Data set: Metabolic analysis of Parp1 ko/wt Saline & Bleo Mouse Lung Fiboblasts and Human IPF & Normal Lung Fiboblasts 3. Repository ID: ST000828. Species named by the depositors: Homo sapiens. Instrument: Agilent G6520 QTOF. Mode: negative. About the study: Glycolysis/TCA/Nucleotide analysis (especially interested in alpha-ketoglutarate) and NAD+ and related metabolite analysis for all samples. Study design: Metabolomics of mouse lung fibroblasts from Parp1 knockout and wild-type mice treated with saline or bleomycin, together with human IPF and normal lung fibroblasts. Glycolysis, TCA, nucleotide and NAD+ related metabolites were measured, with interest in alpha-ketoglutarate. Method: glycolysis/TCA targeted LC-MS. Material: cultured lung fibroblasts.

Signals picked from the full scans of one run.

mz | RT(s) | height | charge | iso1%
521.981 | 1349 | 2.2e4 | - | -
442.015 | 1350 | 5.2e3 | - | -
543.959 | 1351 | 3.0e3 | - | -
522.984 | 1352 | 3.2e3 | 1 | 35
261.060 | 1367 | 1.6e3 | - | -
335.897 | 1368 | 1.3e3 | - | -
194.907 | 1370 | 1.8e3 | - | -
247.040 | 1372 | 2.3e3 | - | -
234.921 | 1376 | 1.5e3 | - | -
314.905 | 1377 | 1.9e3 | - | -
194.909 | 1377 | 1.4e3 | - | -
440.870 | 1383 | 1.3e3 | - | -
191.016 | 1384 | 1.3e3 | - | -
194.909 | 1388 | 1.4e3 | - | -
276.931 | 1389 | 1.4e3 | - | -
156.944 | 1390 | 1.4e3 | - | -
155.946 | 1392 | 1.4e3 | - | -
233.924 | 1393 | 1.8e3 | - | -
119.135 | 1394 | 1.6e3 | - | -
257.924 | 1397 | 1.8e3 | - | -
336.897 | 1398 | 4.8e3 | - | -
396.863 | 1398 | 2.0e3 | - | -
292.888 | 1400 | 1.5e3 | - | -
959.975 | 1403 | 1.4e3 | - | -
249.037 | 1408 | 1.6e3 | - | -
232.924 | 1410 | 8.4e3 | - | -
257.923 | 1410 | 1.8e3 | - | -
259.920 | 1410 | 1.5e3 | - | -
312.907 | 1416 | 3.9e3 | - | -
128.034 | 1416 | 1.4e3 | - | -
288.908 | 1418 | 2.4e3 | - | -
194.907 | 1419 | 1.6e3 | - | -
314.905 | 1422 | 1.8e3 | - | -
247.040 | 1424 | 2.7e3 | - | -
194.904 | 1425 | 1.6e3 | - | -
335.901 | 1426 | 1.4e3 | - | -
272.885 | 1441 | 1.4e3 | - | -
337.897 | 1442 | 1.7e3 | - | -
194.905 | 1445 | 1.5e3 | - | -
255.231 | 1447 | 3.9e3 | - | -
314.903 | 1449 | 1.8e3 | - | -
330.917 | 1452 | 3.5e3 | - | -
292.890 | 1453 | 1.7e3 | - | -
258.920 | 1461 | 6.7e3 | - | -
234.921 | 1461 | 1.7e3 | - | -
194.909 | 1468 | 1.4e3 | - | -
157.122 | 1471 | 1.3e3 | - | -
332.915 | 1473 | 1.8e3 | - | -
194.905 | 1474 | 1.4e3 | - | -
259.920 | 1478 | 1.9e3 | - | -
257.924 | 1479 | 2.2e3 | - | -
174.955 | 1482 | 2.8e3 | - | -
1040.037 | 1490 | 7.7e4 | 1 | 31
261.059 | 1490 | 4.0e3 | - | -
896.015 | 1490 | 2.4e3 | - | -
980.016 | 1501 | 1.4e6 | 1 | 22
805.985 | 1501 | 2.0e5 | 1 | 16
119.036 | 1501 | 1.7e5 | 1 | 7
1040.038 | 1501 | 1.2e5 | 1 | 25
996.010 | 1501 | 1.2e5 | 1 | 20
880.020 | 1501 | 2.7e4 | 1 | 22
705.990 | 1501 | 2.4e4 | 1 | 16
983.004 | 1501 | 1.7e4 | 1 | 18
966.997 | 1501 | 1.6e4 | 1 | 17
141.016 | 1501 | 1.5e4 | 1 | 7
727.992 | 1501 | 7.6e3 | 1 | 14
896.017 | 1501 | 5.8e3 | 1 | 20
261.059 | 1501 | 5.3e3 | - | -
1176.234 | 1501 | 3.5e3 | 1 | 51
691.974 | 1501 | 3.4e3 | - | -
827.986 | 1501 | 3.2e3 | - | -
978.976 | 1501 | 2.6e3 | - | -
305.020 | 1501 | 2.5e3 | - | -
857.972 | 1501 | 2.2e3 | - | -
1031.014 | 1501 | 1.9e3 | - | -
780.027 | 1501 | 1.8e3 | - | -
581.959 | 1501 | 1.5e3 | - | -
989.011 | 1501 | 1.4e3 | - | -
940.003 | 1501 | 1.4e3 | - | -
856.979 | 1501 | 1.3e3 | - | -
1063.019 | 1501 | 1.3e3 | - | -
314.905 | 1503 | 1.9e3 | - | -
156.945 | 1507 | 1.4e3 | - | -
174.957 | 1509 | 2.6e3 | - | -
283.265 | 1510 | 2.5e3 | - | -
176.044 | 1515 | 1.4e3 | - | -
247.040 | 1526 | 2.8e3 | - | -
194.906 | 1526 | 1.4e3 | - | -
209.933 | 1536 | 1.6e3 | - | -
272.882 | 1539 | 1.4e3 | - | -
173.957 | 1548 | 3.3e3 | - | -
233.924 | 1551 | 1.6e3 | - | -
156.944 | 1561 | 1.4e3 | - | -
259.920 | 1565 | 1.6e3 | - | -
272.883 | 1576 | 1.3e3 | - | -
805.984 | 1580 | 1.5e5 | 1 | 16
119.036 | 1580 | 1.3e5 | 1 | 6
996.010 | 1580 | 1.0e5 | 1 | 22
1040.037 | 1580 | 9.1e4 | 1 | 26
880.020 | 1580 | 2.3e4 | 1 | 20
705.989 | 1580 | 1.9e4 | 1 | 17
966.996 | 1580 | 1.3e4 | 1 | 18
896.013 | 1580 | 5.2e3 | - | -
1062.016 | 1580 | 4.7e3 | 1 | 23
261.060 | 1580 | 4.4e3 | - | -
959.997 | 1580 | 3.5e3 | - | -
827.987 | 1580 | 2.8e3 | - | -
605.997 | 1580 | 2.4e3 | - | -
691.975 | 1580 | 2.4e3 | - | -
978.976 | 1580 | 2.3e3 | - | -
305.022 | 1580 | 2.3e3 | - | -
908.050 | 1580 | 2.3e3 | - | -
387.022 | 1580 | 2.1e3 | - | -
780.026 | 1580 | 1.7e3 | 1 | 22
469.027 | 1580 | 1.7e3 | - | -
223.020 | 1580 | 1.4e3 | - | -
247.041 | 1588 | 3.0e3 | - | -
194.906 | 1593 | 1.5e3 | - | -
996.011 | 1594 | 1.8e5 | 1 | 23
983.002 | 1594 | 1.7e4 | 1 | 19
141.015 | 1594 | 1.4e4 | 1 | 4
727.991 | 1594 | 1.1e4 | 1 | 16
896.013 | 1594 | 7.7e3 | - | -
1176.236 | 1594 | 5.2e3 | 1 | 8
59.014 | 1594 | 4.5e3 | - | -
827.984 | 1594 | 4.1e3 | - | -
1177.233 | 1594 | 2.3e3 | - | -
305.019 | 1594 | 1.9e3 | - | -
581.957 | 1594 | 1.7e3 | - | -
281.247 | 1594 | 1.4e3 | - | -
1007.997 | 1594 | 1.3e3 | - | -
194.908 | 1597 | 1.4e3 | - | -
173.957 | 1603 | 3.6e3 | - | -
136.936 | 1604 | 4.1e3 | - | -
174.955 | 1606 | 3.4e3 | - | -
172.957 | 1607 | 2.9e4 | - | -
156.944 | 1609 | 1.6e3 | - | -
209.933 | 1610 | 1.4e3 | - | -
154.946 | 1613 | 1.5e4 | - | -
210.931 | 1613 | 4.7e3 | - | -
194.907 | 1615 | 1.3e3 | - | -
155.946 | 1618 | 1.9e3 | - | -
233.922 | 1619 | 1.3e3 | - | -
265.146 | 1633 | 1.3e3 | - | -
235.180 | 1636 | 2.2e3 | - | -
281.247 | 1636 | 1.4e3 | - | -
293.178 | 1638 | 2.6e3 | 1 | 19
487.283 | 1638 | 1.7e3 | - | -
255.232 | 1639 | 3.0e4 | 1 | 19
256.235 | 1640 | 5.2e3 | 1 | 13
311.167 | 1640 | 3.2e3 | 1 | 24
241.216 | 1642 | 1.6e3 | - | -
210.931 | 1653 | 4.7e3 | - | -
312.905 | 1665 | 1.7e3 | - | -
258.920 | 1666 | 2.9e3 | - | -
235.180 | 1668 | 2.0e3 | - | -
233.923 | 1673 | 1.5e3 | - | -
241.215 | 1674 | 1.5e3 | - | -
193.053 | 1679 | 1.4e3 | - | -
249.032 | 1686 | 2.6e3 | - | -
330.917 | 1686 | 1.6e3 | 1 | 25
293.180 | 1688 | 2.0e3 | - | -
136.935 | 1691 | 1.5e3 | - | -
234.921 | 1691 | 1.4e3 | - | -
293.177 | 1694 | 2.0e3 | 1 | 19
330.918 | 1697 | 1.4e3 | - | -
241.218 | 1699 | 1.5e3 | - | -
128.035 | 1700 | 1.7e3 | - | -
283.261 | 1711 | 4.3e3 | - | -
288.908 | 1711 | 2.5e3 | - | -
258.920 | 1718 | 2.7e3 | - | -
312.906 | 1723 | 1.8e3 | - | -
194.905 | 1735 | 3.5e3 | - | -
128.033 | 1736 | 1.5e3 | - | -
249.032 | 1763 | 2.9e3 | - | -
272.881 | 1768 | 1.3e3 | - | -
312.907 | 1769 | 1.5e3 | - | -
261.057 | 1770 | 2.0e3 | - | -
330.919 | 1771 | 1.4e3 | - | -
249.033 | 1774 | 3.2e3 | - | -
235.181 | 1778 | 1.7e3 | - | -
208.070 | 1778 | 1.4e3 | - | -
193.053 | 1782 | 1.5e3 | - | -
311.170 | 1787 | 1.9e3 | - | -
249.031 | 1788 | 3.4e3 | - | -
983.999 | 1790 | 1.5e3 | - | -
115.075 | 1796 | 1.6e3 | - | -
171.137 | 1810 | 1.8e3 | - | -
261.057 | 1811 | 2.4e3 | - | -
249.034 | 1812 | 3.3e3 | 1 | 11
311.167 | 1821 | 1.7e3 | 1 | 23
288.911 | 1825 | 1.4e3 | - | -
258.920 | 1840 | 2.1e3 | - | -
227.201 | 1841 | 1.5e3 | - | -
272.883 | 1843 | 1.3e3 | - | -
581.956 | 1848 | 1.4e3 | - | -
249.032 | 1859 | 3.5e3 | - | -
241.216 | 1861 | 1.5e3 | - | -
171.136 | 1861 | 1.4e3 | - | -
258.920 | 1867 | 1.8e3 | 1 | 27
227.201 | 1883 | 1.4e3 | - | -
312.908 | 1884 | 1.5e3 | 1 | 32
983.996 | 1905 | 1.7e3 | - | -
143.107 | 1912 | 1.5e3 | - | -
285.100 | 1916 | 2.6e3 | - | -
249.031 | 1919 | 3.4e3 | - | -
288.908 | 1923 | 1.5e3 | - | -
281.248 | 1923 | 1.4e3 | - | -
258.920 | 1925 | 1.8e3 | - | -
176.044 | 1935 | 1.9e3 | - | -
807.989 | 1936 | 1.4e3 | - | -
249.030 | 1939 | 3.8e3 | - | -
241.216 | 1939 | 1.6e3 | - | -
330.918 | 1950 | 1.4e3 | - | -
288.908 | 1955 | 1.5e3 | - | -
171.138 | 1957 | 1.6e3 | - | -
249.034 | 1959 | 3.7e3 | - | -
176.044 | 1962 | 1.6e3 | - | -
241.217 | 1962 | 1.3e3 | - | -
1040.038 | 1971 | 9.0e4 | 1 | 27
728.993 | 1971 | 1.9e3 | - | -
151.053 | 1971 | 1.4e3 | - | -
171.136 | 1973 | 1.8e3 | - | -
249.031 | 1976 | 3.5e3 | - | -
1040.038 | 1980 | 1.2e5 | 1 | 27
261.059 | 1980 | 7.9e3 | 1 | 18
581.955 | 1980 | 3.8e3 | 1 | 16
151.053 | 1980 | 1.8e3 | - | -
286.911 | 1987 | 2.3e3 | - | -
115.075 | 1991 | 1.5e3 | - | -
805.986 | 1994 | 1.6e5 | 1 | 26
1040.041 | 1994 | 1.5e5 | 1 | 39
727.993 | 1994 | 3.3e4 | 1 | 15
705.991 | 1994 | 2.7e4 | 1 | 16
827.983 | 1994 | 1.0e4 | 1 | 18
896.015 | 1994 | 8.6e3 | 1 | 20
581.957 | 1994 | 7.2e3 | - | -
983.996 | 1994 | 2.8e3 | - | -
978.976 | 1994 | 2.5e3 | - | -
693.968 | 1994 | 2.3e3 | - | -
1176.234 | 1994 | 2.2e3 | - | -
357.930 | 1994 | 2.1e3 | - | -
481.964 | 1994 | 2.0e3 | - | -
593.976 | 1994 | 1.5e3 | - | -
603.958 | 1994 | 1.5e3 | - | -
115.075 | 1996 | 1.5e3 | - | -
136.891 | 1999 | 1.4e3 | - | -
1040.039 | 2007 | 9.2e4 | 1 | 33
227.200 | 2007 | 1.6e3 | - | -
249.033 | 2011 | 3.6e3 | - | -
249.029 | 2012 | 3.1e3 | - | -
171.138 | 2017 | 1.7e3 | - | -
248.043 | 2032 | 1.7e3 | - | -
261.057 | 2036 | 2.5e3 | - | -
171.136 | 2045 | 1.6e3 | - | -
285.100 | 2047 | 2.3e3 | - | -
227.200 | 2048 | 1.3e3 | - | -
171.138 | 2056 | 1.4e3 | - | -
241.214 | 2057 | 1.6e3 | - | -
261.054 | 2066 | 2.4e3 | - | -
